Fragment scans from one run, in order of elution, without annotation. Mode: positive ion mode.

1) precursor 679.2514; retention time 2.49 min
1) 105.034: 52
2) 149.005: 64
3) 202.944: 45
4) 318.886: 58
5) 319.131: 41
6) 337.067: 58
7) 337.108: 446
8) 338.102: 153
9) 357.106: 58
10) 361.041: 48
11) 365.138: 1000
12) 366.146: 314
13) 367.141: 93
14) 381.410: 66
15) 420.972: 52
16) 436.657: 58
17) 456.913: 60
18) 457.971: 58
19) 464.892: 66
20) 465.832: 45
21) 474.976: 58
22) 475.478: 45
23) 484.435: 58
24) 514.131: 45
25) 547.279: 58
26) 552.926: 66
27) 570.011: 56
28) 636.572: 66

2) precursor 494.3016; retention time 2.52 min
1) 95.971: 104
2) 98.096: 217
3) 112.116: 147
4) 119.049: 171
5) 120.060: 244
6) 129.134: 144
7) 145.026: 217
8) 146.038: 107
9) 147.040: 151
10) 155.117: 391
11) 170.143: 120
12) 172.150: 104
13) 190.077: 127
14) 191.087: 100
15) 229.200: 629
16) 230.191: 117
17) 251.068: 251
18) 253.096: 100
19) 254.089: 104
20) 265.085: 1000
21) 266.090: 251
22) 290.222: 120
23) 322.151: 117
24) 348.122: 167
25) 413.938: 107
26) 450.227: 194
27) 464.256: 151
28) 465.262: 107

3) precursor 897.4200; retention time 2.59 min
1) 97.047: 101
2) 138.053: 234
3) 168.065: 140
4) 186.078: 156
5) 199.108: 166
6) 199.181: 114
7) 204.089: 277
8) 215.132: 98
9) 248.961: 98
10) 274.094: 215
11) 279.132: 98
12) 292.103: 182
13) 312.188: 134
14) 324.039: 104
15) 363.821: 107
16) 366.141: 1000
17) 383.812: 104
18) 454.145: 137
19) 455.237: 98
20) 545.291: 238
21) 546.283: 147
22) 558.042: 104
23) 571.246: 104
24) 671.369: 137
25) 698.300: 98
26) 745.984: 101
27) 751.787: 104
28) 806.179: 121

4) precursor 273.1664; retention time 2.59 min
1) 140.920: 74
2) 144.067: 97
3) 149.057: 80
4) 175.007: 104
5) 179.013: 60
6) 211.133: 74
7) 215.075: 80
8) 216.021: 60
9) 220.042: 67
10) 248.879: 64
11) 250.960: 90
12) 252.997: 74
13) 256.105: 53
14) 257.143: 77
15) 259.073: 60
16) 267.061: 97
17) 271.166: 77
18) 273.167: 1000

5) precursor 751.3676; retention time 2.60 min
1) 126.050: 136
2) 132.051: 63
3) 138.057: 585
4) 139.057: 79
5) 168.044: 89
6) 168.067: 378
7) 171.114: 94
8) 181.094: 242
9) 186.077: 162
10) 199.110: 162
11) 204.084: 725
12) 205.088: 94
13) 294.182: 68
14) 312.201: 142
15) 366.139: 1000
16) 367.143: 192
17) 436.044: 107
18) 493.549: 66
19) 500.168: 72
20) 528.270: 94
21) 545.297: 367
22) 546.294: 131
23) 546.505: 68
24) 589.817: 113
25) 623.337: 63
26) 658.376: 70
27) 670.343: 148
28) 748.372: 89

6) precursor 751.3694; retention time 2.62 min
1) 126.058: 177
2) 138.054: 613
3) 139.057: 177
4) 144.063: 86
5) 168.064: 362
6) 186.077: 265
7) 204.086: 607
8) 205.086: 119
9) 294.180: 101
10) 296.196: 76
11) 312.186: 84
12) 329.195: 66
13) 366.139: 1000
14) 367.137: 255
15) 382.073: 72
16) 426.225: 97
17) 452.885: 62
18) 545.298: 311
19) 546.184: 70
20) 546.291: 68
21) 552.821: 74
22) 589.333: 70
23) 589.811: 136
24) 608.956: 101
25) 658.550: 82
26) 670.340: 113
27) 731.268: 115
28) 751.358: 89

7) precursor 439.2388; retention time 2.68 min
1) 83.992: 90
2) 119.048: 92
3) 147.018: 64
4) 147.044: 777
5) 148.048: 111
6) 181.092: 58
7) 203.121: 111
8) 204.103: 616
9) 205.092: 88
10) 205.112: 90
11) 215.033: 64
12) 272.157: 107
13) 274.192: 122
14) 275.092: 62
15) 275.175: 165
16) 277.053: 66
17) 279.136: 64
18) 292.201: 1000
19) 292.239: 71
20) 293.204: 184
21) 309.951: 73
22) 323.290: 73
23) 330.150: 75
24) 335.951: 64
25) 421.205: 90
26) 436.846: 60
27) 437.435: 60
28) 439.242: 788

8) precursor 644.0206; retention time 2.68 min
1) 152.085: 66
2) 166.045: 72
3) 191.985: 74
4) 213.124: 85
5) 219.930: 74
6) 222.007: 66
7) 231.821: 90
8) 237.034: 74
9) 242.077: 59
10) 254.931: 59
11) 267.876: 77
12) 290.146: 64
13) 300.134: 61
14) 335.968: 61
15) 337.102: 146
16) 357.053: 59
17) 363.291: 77
18) 406.004: 88
19) 443.866: 66
20) 446.955: 72
21) 472.901: 64
22) 523.112: 88
23) 556.897: 66
24) 557.759: 80
25) 564.888: 69
26) 573.945: 96
27) 609.905: 66
28) 644.013: 1000

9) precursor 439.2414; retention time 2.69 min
1) 116.987: 42
2) 119.052: 138
3) 147.043: 1000
4) 148.049: 118
5) 193.938: 48
6) 201.051: 45
7) 204.103: 458
8) 205.106: 155
9) 221.129: 78
10) 239.144: 64
11) 274.185: 54
12) 275.127: 78
13) 275.178: 204
14) 276.179: 66
15) 277.220: 45
16) 282.974: 49
17) 292.200: 812
18) 293.205: 176
19) 313.113: 49
20) 323.099: 86
21) 325.919: 45
22) 337.105: 64
23) 356.835: 53
24) 367.163: 58
25) 379.971: 44
26) 417.084: 48
27) 420.023: 70
28) 439.242: 633

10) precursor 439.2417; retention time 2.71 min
1) 97.126: 42
2) 116.070: 32
3) 119.048: 78
4) 145.090: 35
5) 147.044: 686
6) 148.047: 91
7) 149.071: 38
8) 192.780: 40
9) 201.066: 68
10) 204.102: 416
11) 211.872: 38
12) 221.131: 109
13) 222.131: 54
14) 223.129: 33
15) 271.921: 32
16) 275.177: 185
17) 275.208: 46
18) 276.185: 43
19) 277.043: 45
20) 292.202: 1000
21) 293.204: 163
22) 323.094: 64
23) 332.964: 34
24) 342.980: 32
25) 399.080: 42
26) 421.208: 89
27) 422.170: 40
28) 439.242: 552

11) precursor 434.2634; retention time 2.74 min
1) 97.064: 101
2) 119.049: 185
3) 136.977: 55
4) 139.071: 55
5) 147.045: 1000
6) 156.060: 65
7) 164.999: 62
8) 176.082: 58
9) 176.114: 60
10) 179.002: 84
11) 204.105: 392
12) 221.125: 62
13) 271.155: 89
14) 273.075: 60
15) 274.191: 99
16) 275.173: 125
17) 280.940: 72
18) 282.050: 65
19) 292.202: 139
20) 310.077: 58
21) 337.111: 65
22) 338.095: 70
23) 339.046: 62
24) 352.211: 53
25) 353.207: 84
26) 370.093: 62
27) 405.718: 101
28) 414.001: 60

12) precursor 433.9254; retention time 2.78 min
1) 110.067: 57
2) 119.049: 107
3) 132.084: 57
4) 147.046: 1000
5) 151.123: 47
6) 167.116: 57
7) 175.088: 45
8) 177.008: 66
9) 194.970: 57
10) 196.119: 109
11) 203.118: 62
12) 204.099: 588
13) 221.126: 76
14) 235.133: 69
15) 259.100: 55
16) 275.013: 73
17) 275.178: 275
18) 292.201: 403
19) 306.031: 78
20) 358.248: 57
21) 364.962: 52
22) 368.174: 90
23) 375.037: 47
24) 378.056: 47
25) 379.228: 55
26) 382.113: 57
27) 405.001: 81
28) 410.012: 47

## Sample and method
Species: Homo sapiens
Acquired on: impact
Method: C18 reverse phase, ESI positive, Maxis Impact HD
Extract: ethanol-water (9:1)
Clinical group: healthy
Time: day 0
Material: feces
Project: Malawi Legume Study
